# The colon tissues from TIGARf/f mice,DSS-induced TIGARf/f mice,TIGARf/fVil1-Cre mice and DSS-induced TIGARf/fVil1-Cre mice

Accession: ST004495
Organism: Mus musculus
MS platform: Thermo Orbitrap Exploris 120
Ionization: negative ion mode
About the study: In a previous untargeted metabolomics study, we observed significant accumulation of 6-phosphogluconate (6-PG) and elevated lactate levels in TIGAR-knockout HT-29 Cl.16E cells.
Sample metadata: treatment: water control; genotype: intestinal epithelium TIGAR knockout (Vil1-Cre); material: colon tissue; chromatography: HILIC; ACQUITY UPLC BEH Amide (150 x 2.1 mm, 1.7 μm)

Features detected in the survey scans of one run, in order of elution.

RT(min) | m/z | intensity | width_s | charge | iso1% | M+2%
2.61 | 898.5334 | 1.3e5 | 10 | - | - | -
2.61 | 826.5609 | 2.2e5 | 12 | - | - | -
2.62 | 150.0230 | 4.8e5 | 5 | - | - | -
2.62 | 236.9775 | 2.6e5 | 63 | - | - | -
2.62 | 196.9797 | 2.0e5 | 56 | - | - | -
2.62 | 845.5631 | 5.6e5 | 19 | - | - | -
2.62 | 135.0451 | 5.6e5 | 1 | - | - | -
2.62 | 925.5482 | 2.1e5 | 7 | - | - | -
2.63 | 823.5607 | 1.0e6 | 16 | - | - | -
2.63 | 174.0560 | 1.3e5 | 16 | - | - | -
2.65 | 244.9652 | 1.0e6 | 64 | - | - | -
2.65 | 455.3161 | 1.9e5 | 5 | - | - | -
2.66 | 924.5930 | 4.0e5 | 12 | - | - | -
2.66 | 181.9613 | 1.9e5 | 57 | - | - | -
2.66 | 844.6028 | 7.0e5 | 18 | - | - | -
2.67 | 206.9390 | 9.8e5 | 44 | - | - | -
2.67 | 201.9430 | 7.0e5 | 10 | - | - | -
2.67 | 208.9359 | 6.1e5 | 30 | - | - | -
2.67 | 825.5766 | 5.9e5 | 11 | - | - | -
2.67 | 157.9532 | 2.2e5 | 7 | - | - | -
2.67 | 200.9452 | 1.4e5 | 10 | - | - | -
2.67 | 218.7784 | 3.2e5 | 3 | - | - | -
2.67 | 174.9685 | 3.0e5 | 84 | - | - | -
2.67 | 405.2641 | 3.0e5 | 10 | 1 | 29 | -
2.67 | 846.5676 | 2.8e5 | 18 | - | - | -
2.67 | 239.8048 | 2.0e5 | 4 | - | - | -
2.67 | 176.8174 | 1.6e5 | 3 | - | - | -
2.68 | 171.0564 | 6.2e5 | 36 | 1 | 14 | -
2.68 | 179.9644 | 2.9e5 | 62 | - | - | -
2.68 | 178.8153 | 2.5e5 | 4 | - | - | -
2.68 | 213.8259 | 2.1e5 | 3 | - | - | -
2.68 | 925.6009 | 1.6e5 | 18 | - | - | -
2.68 | 262.7283 | 1.3e5 | 2 | - | - | -
2.68 | 214.7832 | 7.0e5 | 4 | - | - | -
2.68 | 216.7806 | 6.1e5 | 3 | - | - | -
2.68 | 241.8022 | 3.5e5 | 4 | - | - | -
2.68 | 212.7858 | 3.2e5 | 3 | - | - | -
2.68 | 217.0482 | 2.8e5 | 7 | - | - | -
2.68 | 243.7998 | 2.7e5 | 3 | - | - | -
2.68 | 224.9576 | 1.9e5 | 59 | - | - | -
2.68 | 258.7328 | 1.9e5 | 3 | - | - | -
2.68 | 91.0553 | 1.4e5 | 7 | - | - | -
2.69 | 260.7305 | 2.0e5 | 3 | - | - | -
2.70 | 813.5473 | 2.7e5 | 10 | - | - | -
2.70 | 845.6096 | 2.6e5 | 18 | - | - | -
2.71 | 212.0035 | 1.8e5 | 3 | - | - | -
2.71 | 789.5067 | 1.8e5 | 17 | - | - | -
2.71 | 812.5446 | 5.5e5 | 11 | - | - | -
2.71 | 115.0401 | 3.2e5 | 7 | - | - | -
2.72 | 72.9931 | 1.1e6 | 6 | - | - | -
2.72 | 818.5387 | 3.5e5 | 18 | - | - | -
2.72 | 772.5288 | 2.3e5 | 18 | - | - | -
2.72 | 184.0615 | 2.4e5 | 4 | - | - | -
2.72 | 211.0113 | 2.1e5 | 3 | - | - | -
2.72 | 255.1237 | 1.4e5 | 37 | - | - | -
2.73 | 263.0440 | 2.2e5 | 4 | - | - | -
2.73 | 828.5720 | 1.7e5 | 11 | - | - | -
2.73 | 795.5319 | 1.5e5 | 13 | - | - | -
2.73 | 798.5491 | 1.4e5 | 10 | - | - | -
2.73 | 319.0533 | 1.3e5 | 4 | - | - | -
2.74 | 790.5133 | 2.2e5 | 10 | - | - | -
2.74 | 90.7315 | 1.5e5 | 10 | - | - | -
2.74 | 819.5491 | 7.8e5 | 17 | - | - | -
2.74 | 141.0670 | 2.2e5 | 13 | - | - | -
2.74 | 269.1395 | 1.8e5 | 53 | - | - | -
2.74 | 227.9500 | 9.2e5 | 67 | 1 | 7 | -
2.74 | 799.5606 | 8.0e5 | 8 | 1 | 44 | 30
2.74 | 898.5793 | 5.0e5 | 16 | - | - | -
2.74 | 817.5336 | 4.4e5 | 19 | - | - | -
2.74 | 210.9349 | 4.3e5 | 3 | - | - | -
2.74 | 219.9559 | 4.2e5 | 64 | - | - | -
2.74 | 792.5287 | 3.5e5 | 17 | - | - | -
2.74 | 797.5450 | 3.5e5 | 8 | - | - | -
2.74 | 228.1605 | 2.9e5 | 6 | - | - | -
2.74 | 162.9491 | 2.8e5 | 31 | - | - | -
2.74 | 901.5508 | 1.5e5 | 18 | - | - | -
2.75 | 217.9605 | 1.0e6 | 70 | - | - | -
2.75 | 826.5904 | 1.5e5 | 7 | - | - | -
2.75 | 122.9758 | 8.3e5 | 18 | - | - | -
2.75 | 746.5131 | 5.5e5 | 10 | 1 | 49 | -
2.75 | 820.5525 | 4.1e5 | 18 | 1 | 73 | -
2.75 | 498.3547 | 3.4e5 | 44 | - | - | -
2.75 | 896.5635 | 2.4e5 | 10 | - | - | -
2.75 | 749.5317 | 2.2e5 | 17 | - | - | -
2.76 | 899.5831 | 2.6e5 | 10 | 1 | 64 | 22
2.76 | 445.1137 | 1.7e5 | 4 | - | - | -
2.76 | 803.5616 | 1.4e5 | 11 | - | - | -
2.76 | 177.0405 | 1.4e5 | 20 | - | - | -
2.76 | 253.1445 | 4.3e5 | 56 | - | - | -
2.77 | 239.0597 | 1.4e5 | 112 | - | - | -
2.77 | 209.1547 | 4.6e5 | 67 | 1 | 19 | -
2.77 | 802.5565 | 2.3e5 | 9 | - | - | -
2.78 | 245.0761 | 1.9e5 | 3 | - | - | -
2.78 | 748.5275 | 4.1e5 | 17 | - | - | -
2.78 | 774.5439 | 1.7e5 | 11 | - | - | -
2.79 | 202.0623 | 3.0e5 | 4 | - | - | -
2.79 | 771.5282 | 1.4e5 | 9 | - | - | -
2.80 | 470.3233 | 2.1e5 | 43 | - | - | -
2.80 | 788.5468 | 8.4e5 | 10 | - | - | -
2.81 | 793.5348 | 3.7e5 | 17 | 1 | 73 | -
2.81 | 765.5063 | 1.6e5 | 19 | - | - | -
2.81 | 791.5188 | 2.5e5 | 16 | - | - | -
2.82 | 242.9203 | 1.6e5 | 25 | - | - | -
2.82 | 135.9710 | 1.3e5 | 8 | - | - | -
2.82 | 722.5126 | 4.9e5 | 16 | 1 | 48 | -
2.82 | 789.5496 | 3.8e5 | 9 | - | - | -
2.82 | 872.5628 | 2.0e5 | 10 | - | - | -
2.83 | 766.5112 | 1.9e5 | 9 | - | - | -
2.84 | 87.0087 | 3.2e5 | 20 | - | - | -
2.85 | 205.0618 | 2.1e5 | 7 | - | - | -
2.85 | 776.5435 | 1.4e5 | 11 | 1 | 48 | -
2.85 | 773.5420 | 2.2e5 | 17 | - | - | -
2.85 | 98.0248 | 1.7e5 | 5 | - | - | -
2.85 | 164.9460 | 1.4e5 | 4 | - | - | -
2.86 | 112.9993 | 3.7e5 | 6 | - | - | -
2.86 | 393.9623 | 2.5e5 | 63 | - | - | -
2.86 | 405.2642 | 1.8e5 | 8 | - | - | -
2.86 | 170.0459 | 3.2e5 | 3 | - | - | -
2.86 | 268.0979 | 2.1e5 | 7 | - | - | -
2.87 | 216.9251 | 5.7e5 | 44 | - | - | -
2.87 | 113.0244 | 4.0e5 | 16 | - | - | -
2.88 | 89.0244 | 4.3e5 | 21 | - | - | -
2.88 | 762.5305 | 2.5e5 | 6 | 1 | 55 | -
2.88 | 409.2736 | 2.4e5 | 3 | - | - | -
2.88 | 226.9525 | 2.3e5 | 63 | - | - | -
2.88 | 238.9480 | 2.2e5 | 47 | - | - | -
2.88 | 220.9959 | 4.0e5 | 70 | - | - | -
2.88 | 240.9249 | 3.3e5 | 41 | - | - | -
2.89 | 483.0910 | 2.1e5 | 4 | - | - | -
2.89 | 486.0653 | 1.3e5 | 4 | - | - | -
2.90 | 202.9874 | 2.3e5 | 76 | - | - | -
2.90 | 85.0295 | 3.8e5 | 19 | - | - | -
2.90 | 398.9583 | 1.6e5 | 40 | - | - | -
2.91 | 451.3282 | 4.9e5 | 10 | - | - | -
2.91 | 201.9067 | 3.0e5 | 47 | - | - | -
2.91 | 71.0139 | 2.4e5 | 19 | - | - | -
2.91 | 218.9992 | 1.7e5 | 58 | - | - | -
2.92 | 218.9222 | 5.3e5 | 43 | - | - | -
2.92 | 241.9733 | 2.0e5 | 50 | - | - | -
2.92 | 824.5808 | 2.6e5 | 4 | - | - | -
2.93 | 764.5200 | 3.3e5 | 14 | - | - | -
2.93 | 890.5908 | 3.7e5 | 4 | - | - | -
2.95 | 892.6059 | 3.4e5 | 4 | 1 | 57 | -
2.95 | 891.5956 | 1.9e5 | 3 | - | - | -
2.95 | 427.2618 | 6.5e5 | 9 | - | - | -
2.95 | 762.5056 | 3.9e5 | 7 | 1 | 53 | -
2.95 | 243.9678 | 2.9e5 | 59 | - | - | -
2.95 | 177.8623 | 2.0e5 | 40 | - | - | -
2.95 | 852.6087 | 1.5e5 | 4 | 1 | 59 | -
2.95 | 873.5694 | 1.3e5 | 7 | - | - | -
2.96 | 449.2433 | 3.0e5 | 8 | - | - | -
2.96 | 888.5773 | 2.7e5 | 4 | 1 | 53 | -
2.96 | 549.2744 | 2.5e5 | 8 | 1 | 43 | -
2.96 | 489.2635 | 2.1e5 | 8 | - | - | -
2.96 | 220.9205 | 3.0e5 | 42 | - | - | -
2.97 | 487.2732 | 3.3e5 | 9 | 1 | 33 | -
2.97 | 948.5936 | 2.5e5 | 4 | - | - | -
2.97 | 950.6089 | 1.4e5 | 6 | - | - | -
2.97 | 869.5631 | 3.3e5 | 4 | 1 | 50 | -
2.97 | 851.5929 | 2.5e5 | 3 | - | - | -
2.97 | 849.5752 | 2.4e5 | 3 | 1 | 54 | -
2.98 | 868.6055 | 9.9e5 | 6 | - | - | -
2.98 | 476.2615 | 4.2e5 | 8 | - | - | -
2.98 | 238.9688 | 2.7e5 | 70 | - | - | -
2.98 | 213.9263 | 1.8e5 | 39 | - | - | -
2.98 | 428.2647 | 1.7e5 | 8 | - | - | -
2.98 | 393.2912 | 4.2e5 | 9 | - | - | -
2.98 | 555.2918 | 2.6e5 | 8 | - | - | -
2.98 | 429.2582 | 2.2e5 | 8 | - | - | -
2.98 | 736.4899 | 1.9e5 | 6 | 1 | 33 | -
2.98 | 739.5114 | 1.4e5 | 12 | - | - | -
2.99 | 847.5600 | 3.8e5 | 3 | 1 | 48 | -
2.99 | 842.5397 | 1.8e5 | 6 | - | - | -
2.99 | 869.6103 | 5.0e5 | 6 | - | - | -
2.99 | 867.5488 | 4.5e5 | 3 | 1 | 61 | -
2.99 | 946.5794 | 2.6e5 | 3 | 1 | 74 | -
2.99 | 871.5802 | 2.1e5 | 6 | - | - | -
2.99 | 392.9637 | 1.8e5 | 42 | - | - | -
3.00 | 163.0401 | 3.0e5 | 11 | - | - | -
3.00 | 862.5608 | 2.6e5 | 3 | 1 | 51 | -
3.00 | 826.5986 | 1.6e5 | 3 | - | - | -
3.00 | 575.3120 | 1.5e5 | 9 | - | - | -
3.00 | 368.2412 | 2.9e5 | 5 | - | - | -
3.00 | 738.5087 | 2.6e5 | 13 | - | - | -
3.00 | 531.2541 | 1.7e5 | 9 | - | - | -
3.00 | 452.3319 | 1.4e5 | 10 | - | - | -
3.00 | 611.2755 | 1.4e5 | 5 | - | - | -
3.00 | 187.0513 | 4.9e5 | 14 | - | - | -
3.01 | 572.3120 | 6.9e5 | 9 | 1 | 31 | -
3.01 | 190.9859 | 2.5e5 | 69 | - | - | -
3.01 | 569.2655 | 1.8e5 | 4 | - | - | -
3.01 | 533.2528 | 1.8e5 | 9 | - | - | -
3.01 | 762.5301 | 1.7e5 | 3 | - | - | -
3.01 | 160.0406 | 1.7e5 | 7 | - | - | -
3.01 | 197.8080 | 1.4e5 | 12 | - | - | -
3.01 | 925.5508 | 2.3e5 | 3 | 1 | 61 | -
3.01 | 219.0074 | 2.3e5 | 70 | - | - | -
3.01 | 565.3219 | 2.1e5 | 5 | - | - | -
3.01 | 537.3407 | 1.9e5 | 6 | - | - | -
3.01 | 192.8807 | 1.8e5 | 38 | - | - | -
3.01 | 402.1791 | 1.5e5 | 5 | - | - | -
3.01 | 898.5335 | 1.4e5 | 3 | 1 | 63 | -
3.01 | 93.5096 | 1.3e5 | 3 | - | - | -
3.02 | 823.5607 | 8.9e5 | 3 | 1 | 45 | -
3.02 | 922.5793 | 7.3e5 | 3 | 1 | 54 | -
3.02 | 816.5301 | 7.0e5 | 3 | - | - | -
3.02 | 841.5338 | 3.4e5 | 3 | - | - | -
3.02 | 93.3981 | 2.6e5 | 3 | - | - | -
3.02 | 928.5259 | 1.5e5 | 3 | - | - | -
3.02 | 814.5158 | 1.4e5 | 3 | - | - | -
3.02 | 838.5601 | 1.1e6 | 3 | 1 | 53 | -
3.02 | 203.0817 | 1.7e5 | 21 | - | - | -
3.02 | 176.9975 | 1.6e5 | 9 | - | - | -
3.02 | 920.5629 | 1.6e5 | 3 | 1 | 50 | -
3.02 | 581.3918 | 1.4e5 | 4 | - | - | -
3.03 | 202.0263 | 3.2e5 | 75 | 1 | 22 | -
3.03 | 870.6162 | 2.3e5 | 6 | - | - | -
3.04 | 826.5583 | 2.3e5 | 2 | - | - | -
3.04 | 836.5448 | 1.6e5 | 2 | 1 | 56 | -
3.04 | 119.9470 | 5.1e5 | 28 | - | - | -
3.04 | 199.9098 | 3.0e5 | 40 | - | - | -
3.04 | 148.0404 | 2.1e5 | 14 | - | - | -
3.04 | 149.9867 | 2.0e5 | 6 | - | - | -
3.04 | 766.5397 | 1.5e5 | 7 | - | - | -
3.05 | 740.5233 | 1.4e5 | 11 | - | - | -
3.06 | 825.5757 | 4.3e5 | 4 | - | - | -
3.07 | 845.5639 | 6.4e5 | 4 | 1 | 48 | -
3.07 | 924.5936 | 3.6e5 | 3 | 1 | 50 | -
3.07 | 812.5445 | 4.8e5 | 3 | 1 | 53 | -
3.07 | 818.5394 | 3.8e5 | 7 | - | - | -
3.08 | 174.9925 | 5.4e5 | 74 | - | - | -
3.08 | 214.0333 | 1.6e5 | 11 | - | - | -
3.09 | 828.5738 | 1.7e5 | 3 | 1 | 48 | -
3.09 | 773.5399 | 1.7e5 | 7 | - | - | -
3.09 | 203.9051 | 1.5e5 | 45 | - | - | -
3.10 | 175.8654 | 1.7e5 | 38 | - | - | -
3.10 | 211.0588 | 1.6e5 | 10 | - | - | -
3.10 | 772.5283 | 2.8e5 | 3 | - | - | -
3.10 | 790.5144 | 2.2e5 | 3 | - | - | -
3.10 | 415.1142 | 1.8e5 | 7 | - | - | -
3.10 | 874.5333 | 1.6e5 | 3 | - | - | -
3.11 | 819.5496 | 1.0e6 | 3 | 1 | 48 | -
3.11 | 799.5607 | 6.3e5 | 3 | 1 | 52 | -
3.11 | 898.5790 | 5.6e5 | 3 | 1 | 53 | -
3.11 | 792.5305 | 5.4e5 | 3 | - | - | -
3.11 | 797.5452 | 2.6e5 | 3 | 1 | 47 | -
3.11 | 795.5374 | 1.7e5 | 6 | 1 | 47 | -
3.11 | 90.7315 | 1.6e5 | 3 | - | - | -
3.11 | 130.0591 | 1.3e5 | 9 | - | - | -
3.11 | 817.5336 | 3.9e5 | 5 | - | - | -
3.11 | 91.0553 | 3.3e5 | 16 | - | - | -
3.11 | 896.5638 | 2.3e5 | 3 | 1 | 52 | -
3.11 | 159.1027 | 1.9e5 | 8 | - | - | -
3.11 | 309.0689 | 1.9e5 | 3 | - | - | -
3.11 | 310.9664 | 1.8e5 | 7 | - | - | -
3.11 | 180.0164 | 1.8e5 | 4 | - | - | -
3.11 | 901.5511 | 1.7e5 | 4 | 1 | 51 | -
3.11 | 904.5268 | 1.4e5 | 3 | - | - | -
3.12 | 748.5276 | 5.6e5 | 3 | 1 | 49 | -
3.13 | 802.5585 | 2.3e5 | 3 | 1 | 51 | -
3.13 | 746.5130 | 8.6e5 | 2 | 1 | 49 | -
3.13 | 194.8777 | 2.1e5 | 43 | - | - | -
3.14 | 793.5347 | 4.8e5 | 5 | 1 | 64 | -
3.14 | 135.0452 | 1.4e5 | 6 | - | - | -
3.15 | 85.0043 | 9.8e5 | 1 | - | - | -
3.15 | 791.5187 | 2.3e5 | 5 | - | - | -
3.15 | 766.5140 | 2.1e5 | 3 | 1 | 54 | 38
3.15 | 872.5632 | 2.0e5 | 4 | 1 | 52 | -
3.15 | 217.0482 | 1.5e5 | 5 | - | - | -
3.15 | 788.5454 | 7.7e5 | 3 | 1 | 48 | -
3.15 | 211.9292 | 4.9e5 | 52 | - | - | -
3.15 | 210.9309 | 3.3e5 | 18 | - | - | -
3.15 | 301.9807 | 3.0e5 | 30 | - | - | -
3.15 | 774.5448 | 1.4e5 | 4 | - | - | -
3.16 | 722.5129 | 7.0e5 | 3 | 1 | 41 | 13
3.16 | 237.9503 | 3.6e5 | 44 | - | - | -
3.16 | 792.5703 | 2.2e5 | 3 | - | - | -
3.17 | 212.9274 | 2.5e5 | 28 | - | - | -
3.17 | 231.9436 | 2.1e5 | 11 | - | - | -
3.17 | 359.0141 | 1.7e5 | 51 | - | - | -
3.17 | 214.9037 | 1.4e5 | 27 | - | - | -
3.17 | 246.8951 | 2.5e5 | 43 | - | - | -
3.18 | 283.0285 | 2.2e5 | 46 | - | - | -
3.18 | 121.0295 | 1.1e6 | 5 | 1 | 10 | -
3.18 | 184.0102 | 5.4e5 | 107 | - | - | -
3.18 | 149.0244 | 2.4e5 | 10 | - | - | -
3.18 | 213.9058 | 1.6e5 | 31 | - | - | -
3.19 | 762.5308 | 2.6e5 | 3 | 1 | 51 | -
3.19 | 788.5211 | 2.6e5 | 2 | 1 | 49 | -
3.19 | 377.9663 | 1.3e5 | 13 | - | - | -
3.19 | 121.9441 | 3.0e5 | 20 | - | - | -
3.19 | 203.0329 | 1.5e5 | 4 | - | - | -
3.20 | 156.9909 | 2.0e5 | 74 | - | - | -
3.21 | 118.9696 | 1.7e5 | 11 | - | - | -
3.21 | 143.9915 | 1.0e6 | 43 | - | - | -
3.21 | 374.9917 | 5.0e5 | 62 | - | - | -
3.21 | 764.5188 | 4.2e5 | 2 | 1 | 42 | -
3.21 | 275.0086 | 3.0e5 | 3 | - | - | -
3.21 | 189.0040 | 2.2e5 | 3 | - | - | -
3.22 | 201.9970 | 2.6e5 | 3 | - | - | -
3.22 | 71.0139 | 2.5e5 | 4 | - | - | -
3.22 | 766.5396 | 1.7e5 | 4 | 1 | 35 | -
3.22 | 281.0255 | 1.6e5 | 3 | - | - | -
3.22 | 286.9729 | 1.6e5 | 3 | - | - | -
3.22 | 247.8922 | 8.1e5 | 43 | - | - | -
3.22 | 89.0244 | 6.7e5 | 4 | - | - | -
3.22 | 116.9725 | 4.8e5 | 14 | - | - | -
3.22 | 117.0193 | 4.5e5 | 3 | - | - | -
3.22 | 199.0223 | 3.0e5 | 4 | - | - | -
3.22 | 197.9064 | 2.9e5 | 45 | - | - | -
3.23 | 266.9153 | 3.3e5 | 8 | - | - | -
3.23 | 268.9108 | 1.4e5 | 11 | - | - | -
3.23 | 218.8765 | 8.4e5 | 32 | - | - | -
3.23 | 762.5067 | 5.4e5 | 2 | 1 | 49 | -
3.23 | 456.9950 | 1.3e5 | 32 | - | - | -
3.24 | 203.0231 | 3.7e5 | 97 | - | - | -
3.24 | 189.8615 | 3.5e5 | 20 | - | - | -
3.24 | 167.8369 | 1.8e5 | 15 | - | - | -
3.25 | 738.5077 | 3.6e5 | 2 | 1 | 39 | -
3.25 | 220.8731 | 3.0e5 | 28 | - | - | -
3.25 | 198.9082 | 2.0e5 | 14 | - | - | -
3.25 | 274.9617 | 1.6e5 | 17 | - | - | -
3.25 | 194.9557 | 3.2e5 | 22 | - | - | -
3.25 | 119.0170 | 2.8e5 | 14 | - | - | -
3.25 | 736.4895 | 2.1e5 | 2 | 1 | 48 | -
3.26 | 192.9588 | 9.1e5 | 39 | - | - | -
3.26 | 119.9470 | 8.4e5 | 13 | - | - | -
3.26 | 222.9522 | 6.9e5 | 31 | - | - | -
3.26 | 176.9811 | 1.6e5 | 24 | - | - | -
3.26 | 239.9456 | 1.6e5 | 33 | - | - | -
3.27 | 79.9572 | 2.5e5 | 2 | - | - | -
3.27 | 206.9746 | 1.9e5 | 21 | - | - | -
3.28 | 144.8664 | 6.3e5 | 26 | - | - | -
3.28 | 214.7832 | 3.1e5 | 24 | - | - | -
3.28 | 222.8743 | 2.2e5 | 8 | - | - | -
3.28 | 198.8535 | 1.9e5 | 16 | - | - | -
3.28 | 218.7784 | 1.5e5 | 21 | - | - | -
3.28 | 182.9301 | 1.5e5 | 24 | - | - | -
3.28 | 403.0103 | 5.1e5 | 4 | 1 | 16 | -
3.28 | 146.8635 | 4.3e5 | 25 | - | - | -
3.28 | 405.9849 | 2.0e5 | 3 | - | - | -
3.28 | 224.8711 | 1.8e5 | 7 | - | - | -
3.28 | 125.8924 | 1.7e5 | 9 | - | - | -
3.28 | 378.9659 | 1.5e5 | 3 | - | - | -
3.28 | 740.5226 | 1.4e5 | 3 | 1 | 62 | -
3.28 | 420.9830 | 1.4e5 | 4 | - | - | -
3.29 | 198.9037 | 5.4e5 | 5 | - | - | -
3.29 | 323.9820 | 4.7e5 | 4 | - | - | -
3.29 | 254.9147 | 3.3e5 | 3 | - | - | -
3.29 | 164.0150 | 2.1e5 | 3 | - | - | -
3.29 | 137.0067 | 1.5e5 | 2 | - | - | -
3.29 | 161.9137 | 1.5e5 | 3 | - | - | -
3.29 | 260.9084 | 1.4e5 | 3 | - | - | -
3.29 | 547.9884 | 1.4e5 | 2 | - | - | -
3.29 | 326.9566 | 4.7e5 | 4 | - | - | -
3.29 | 79.9574 | 4.3e5 | 3 | - | - | -
3.29 | 427.9864 | 3.8e5 | 3 | - | - | -
3.29 | 344.9288 | 2.4e5 | 3 | - | - | -
3.29 | 613.9933 | 2.3e5 | 3 | - | - | -
3.29 | 317.9103 | 2.1e5 | 3 | - | - | -
3.29 | 406.9844 | 2.0e5 | 3 | - | - | -
3.29 | 305.0310 | 2.0e5 | 3 | - | - | -
3.29 | 299.9375 | 1.9e5 | 4 | - | - | -
3.29 | 442.9844 | 1.8e5 | 2 | - | - | -
3.29 | 534.9547 | 1.5e5 | 3 | - | - | -
3.29 | 290.8914 | 1.5e5 | 3 | - | - | -
3.29 | 319.9063 | 1.5e5 | 3 | - | - | -
3.29 | 513.0321 | 1.3e5 | 2 | - | - | -
3.30 | 418.9398 | 1.0e6 | 2 | - | - | -
3.30 | 293.8862 | 9.7e5 | 3 | - | - | -
3.30 | 445.9589 | 8.7e5 | 2 | 1 | 25 | 45
3.30 | 535.0332 | 8.0e5 | 2 | 1 | 15 | 14
3.30 | 420.9359 | 7.6e5 | 2 | - | - | -
3.30 | 419.9377 | 6.7e5 | 2 | - | - | -
3.30 | 364.9992 | 6.4e5 | 3 | 1 | 17 | 16
3.30 | 278.9592 | 5.8e5 | 3 | - | - | -
3.30 | 298.8821 | 5.0e5 | 2 | - | - | -
3.30 | 296.8853 | 4.7e5 | 2 | - | - | -
3.30 | 327.0438 | 4.0e5 | 2 | - | - | -
3.30 | 318.9081 | 3.8e5 | 3 | - | - | -
3.30 | 220.9849 | 3.8e5 | 3 | - | - | -
3.30 | 279.9566 | 3.7e5 | 3 | - | - | -
3.30 | 255.9124 | 3.7e5 | 3 | - | - | -
3.30 | 421.9348 | 3.7e5 | 2 | - | - | -
3.30 | 620.0109 | 3.6e5 | 2 | - | - | -
3.30 | 425.0124 | 3.3e5 | 3 | - | - | -
3.30 | 300.8797 | 3.2e5 | 3 | - | - | -
3.30 | 529.0171 | 3.0e5 | 2 | - | - | -
3.30 | 296.9629 | 2.9e5 | 4 | - | - | -
3.30 | 263.9698 | 2.7e5 | 4 | - | - | -
3.30 | 721.0406 | 2.7e5 | 2 | 1 | 25 | -
3.30 | 173.8822 | 2.6e5 | 5 | - | - | -
3.30 | 280.9543 | 2.4e5 | 4 | - | - | -
3.30 | 256.9107 | 2.4e5 | 3 | - | - | -
3.30 | 699.0589 | 2.2e5 | 2 | - | - | -
3.30 | 546.9893 | 2.2e5 | 2 | - | - | -
3.30 | 295.8830 | 1.8e5 | 2 | - | - | -
3.30 | 507.0154 | 1.7e5 | 3 | - | - | -
3.30 | 185.0002 | 1.7e5 | 4 | - | - | -
3.30 | 327.0248 | 1.7e5 | 4 | - | - | -
